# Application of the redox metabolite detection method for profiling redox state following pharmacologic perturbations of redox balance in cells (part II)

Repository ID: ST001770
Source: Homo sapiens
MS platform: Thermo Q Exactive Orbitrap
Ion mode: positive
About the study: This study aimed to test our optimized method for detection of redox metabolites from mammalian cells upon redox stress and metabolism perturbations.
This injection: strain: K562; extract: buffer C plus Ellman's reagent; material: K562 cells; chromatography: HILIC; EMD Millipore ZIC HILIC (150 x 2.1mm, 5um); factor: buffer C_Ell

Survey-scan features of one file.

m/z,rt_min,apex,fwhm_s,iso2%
244.165,9.47,3.6e5,17,-
371.041,9.47,3.2e5,9,-
274.103,9.47,2.9e5,11,-
231.097,9.47,2.7e5,13,-
144.982,9.47,2.6e5,21,-
101.060,9.47,2.4e5,11,-
372.044,9.47,2.4e5,9,-
232.042,9.47,2.3e5,9,-
72.081,9.47,2.3e5,17,-
281.061,9.47,2.1e5,15,-
256.012,9.47,2.0e5,13,-
119.089,9.47,2.0e5,13,-
144.065,9.47,2.0e5,17,-
120.044,9.47,1.9e5,11,-
104.074,9.47,1.9e5,9,-
237.006,9.47,1.5e5,9,-
100.076,9.47,1.4e5,13,-
258.054,9.47,1.3e5,9,-
544.173,9.47,1.3e5,9,-
119.085,9.47,1.3e5,9,-
74.060,9.47,1.3e5,11,-
83.270,9.47,9.7e4,9,-
92.016,9.47,9.5e4,9,-
128.070,9.47,9.1e4,9,-
308.097,9.47,7.1e4,6,-
136.061,9.51,9.9e5,17,-
267.097,9.51,4.7e5,11,-
391.193,9.51,3.1e5,11,-
536.165,9.51,1.9e5,21,-
168.044,9.51,1.3e5,9,-
238.045,9.54,9.3e5,9,-
384.114,9.54,7.1e5,6,-
433.331,9.54,1.9e5,21,-
516.151,9.58,1.0e6,26,-
538.134,9.58,9.4e5,6,-
421.110,9.58,7.8e5,9,-
242.076,9.61,8.9e5,17,-
166.062,9.65,8.0e5,11,-
183.734,9.65,6.8e5,21,-
183.801,9.65,6.8e5,9,-
